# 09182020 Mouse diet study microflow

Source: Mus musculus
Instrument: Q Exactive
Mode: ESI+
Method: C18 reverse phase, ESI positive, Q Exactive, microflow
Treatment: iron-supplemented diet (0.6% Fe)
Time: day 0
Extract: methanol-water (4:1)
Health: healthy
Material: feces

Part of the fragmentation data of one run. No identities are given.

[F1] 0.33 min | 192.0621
<pre>
1. 82.014 : 5
2. 86.993 : 4
3. 100.025 : 14
4. 105.004 : 5
5. 110.009 : 21
6. 118.035 : 2
7. 128.019 : 100
8. 142.035 : 1
9. 146.030 : 7
10. 151.035 : 6
</pre>

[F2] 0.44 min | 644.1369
<pre>
1. 222.061 : 3
2. 230.043 : 13
3. 248.023 : 6
4. 264.018 : 15
5. 266.033 : 4
6. 282.028 : 11
7. 339.120 : 3
8. 365.098 : 4
9. 367.114 : 8
10. 383.108 : 3
11. 385.124 : 4
12. 391.077 : 7
13. 393.092 : 3
14. 409.089 : 5
15. 411.104 : 3
16. 419.072 : 6
17. 437.083 : 100
18. 453.062 : 13
</pre>

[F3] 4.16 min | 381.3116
<pre>
1. 81.071 : 15
2. 89.108 : 92
3. 95.086 : 14
4. 98.060 : 17
5. 109.102 : 10
6. 119.086 : 9
7. 121.102 : 8
8. 145.101 : 9
9. 147.044 : 33
10. 229.195 : 19
11. 235.145 : 22
12. 257.190 : 11
13. 292.227 : 11
14. 328.263 : 12
15. 346.274 : 36
16. 363.301 : 100
17. 364.285 : 8
18. 381.310 : 50
</pre>

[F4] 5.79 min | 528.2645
<pre>
1. 350.170 : 4
2. 352.184 : 4
3. 380.180 : 2
4. 384.175 : 4
5. 395.168 : 2
6. 406.159 : 6
7. 408.176 : 14
8. 410.191 : 31
9. 413.177 : 3
10. 424.170 : 3
11. 426.186 : 12
12. 428.202 : 52
13. 436.229 : 2
14. 440.163 : 4
15. 446.212 : 100
16. 464.224 : 6
17. 482.235 : 9
18. 505.247 : 2
</pre>

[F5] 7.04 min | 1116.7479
<pre>
1. 81.071 : 2
2. 237.057 : 1
3. 238.065 : 3
4. 252.082 : 1
5. 256.076 : 3
6. 267.069 : 4
7. 333.152 : 3
8. 334.159 : 32
9. 335.167 : 100
10. 337.274 : 10
11. 352.170 : 2
12. 353.178 : 3
13. 376.192 : 3
14. 378.186 : 10
15. 408.195 : 12
16. 684.844 : 1
17. 719.538 : 1
18. 1098.761 : 1
</pre>

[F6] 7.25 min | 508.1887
<pre>
1. 91.058 : 10
2. 131.924 : 4
3. 149.045 : 14
4. 167.056 : 29
5. 223.042 : 4
6. 223.064 : 89
7. 223.084 : 6
8. 225.043 : 27
9. 227.022 : 7
10. 281.051 : 13
11. 285.009 : 14
12. 297.082 : 33
13. 299.061 : 100
14. 355.069 : 32
15. 359.028 : 11
16. 360.341 : 4
17. 371.102 : 15
18. 425.403 : 4
</pre>

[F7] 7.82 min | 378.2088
<pre>
1. 86.097 : 2
2. 90.948 : 1
3. 128.963 : 2
4. 193.068 : 2
5. 237.057 : 3
6. 241.052 : 2
7. 255.067 : 3
8. 257.083 : 3
9. 331.136 : 3
10. 333.153 : 12
11. 335.167 : 46
12. 337.183 : 100
13. 351.161 : 3
14. 353.177 : 7
15. 355.193 : 66
16. 376.193 : 3
17. 378.210 : 19
</pre>

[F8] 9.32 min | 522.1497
<pre>
1. 91.058 : 7
2. 149.045 : 17
3. 167.056 : 20
4. 221.085 : 3
5. 239.095 : 8
6. 267.000 : 1
7. 281.051 : 17
8. 283.031 : 7
9. 299.062 : 100
10. 322.076 : 1
11. 341.018 : 1
12. 344.976 : 13
13. 359.028 : 7
14. 415.037 : 11
15. 503.108 : 5
</pre>

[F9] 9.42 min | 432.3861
<pre>
1. 136.089 : 3
2. 164.083 : 19
3. 165.090 : 49
4. 166.095 : 51
5. 167.097 : 22
6. 168.100 : 2
7. 178.095 : 2
8. 205.122 : 2
9. 206.126 : 8
10. 207.129 : 3
11. 277.126 : 2
12. 370.381 : 2
13. 432.387 : 100
</pre>

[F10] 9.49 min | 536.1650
<pre>
1. 91.058 : 10
2. 114.074 : 1
3. 149.045 : 21
4. 167.055 : 26
5. 221.084 : 4
6. 223.064 : 4
7. 225.043 : 5
8. 227.022 : 1
9. 239.095 : 8
10. 281.051 : 18
11. 283.030 : 7
12. 297.083 : 1
13. 299.062 : 100
14. 322.077 : 1
15. 344.976 : 15
16. 359.028 : 8
17. 415.037 : 11
18. 503.108 : 5
</pre>

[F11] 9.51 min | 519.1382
<pre>
1. 91.058 : 16
2. 114.074 : 2
3. 149.045 : 25
4. 167.056 : 28
5. 221.085 : 3
6. 223.064 : 4
7. 225.042 : 6
8. 227.023 : 1
9. 239.095 : 6
10. 267.001 : 2
11. 281.051 : 14
12. 283.031 : 13
13. 299.062 : 100
14. 324.985 : 1
15. 342.998 : 1
16. 344.976 : 20
17. 359.028 : 8
18. 415.036 : 10
</pre>

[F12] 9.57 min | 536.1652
<pre>
1. 91.058 : 9
2. 149.045 : 19
3. 167.055 : 25
4. 190.071 : 1
5. 221.084 : 4
6. 223.064 : 5
7. 225.043 : 4
8. 227.022 : 1
9. 239.095 : 7
10. 281.051 : 16
11. 283.030 : 6
12. 297.082 : 1
13. 299.062 : 100
14. 322.078 : 1
15. 344.976 : 14
16. 359.028 : 7
17. 415.037 : 14
18. 503.107 : 5
</pre>

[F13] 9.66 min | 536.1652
<pre>
1. 91.058 : 9
2. 149.045 : 21
3. 167.056 : 24
4. 221.085 : 4
5. 223.064 : 5
6. 225.044 : 5
7. 227.023 : 2
8. 239.095 : 8
9. 267.002 : 1
10. 281.051 : 16
11. 283.031 : 7
12. 299.062 : 100
13. 322.076 : 2
14. 344.976 : 17
15. 359.029 : 9
16. 415.038 : 11
17. 464.324 : 1
18. 503.108 : 6
</pre>

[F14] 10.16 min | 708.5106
<pre>
1. 78.105 : 2
2. 84.874 : 2
3. 153.029 : 2
4. 256.138 : 2
5. 327.077 : 7
6. 359.302 : 2
7. 383.142 : 20
8. 439.204 : 50
9. 495.266 : 100
10. 551.329 : 51
11. 607.391 : 52
12. 663.453 : 41
13. 677.594 : 3
14. 682.046 : 3
</pre>

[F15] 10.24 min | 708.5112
<pre>
1. 83.012 : 2
2. 102.976 : 2
3. 112.051 : 2
4. 150.891 : 2
5. 327.077 : 6
6. 383.142 : 23
7. 439.204 : 40
8. 495.266 : 100
9. 551.330 : 42
10. 567.712 : 2
11. 571.821 : 2
12. 607.390 : 43
13. 620.492 : 2
14. 663.454 : 36
15. 700.275 : 2
</pre>
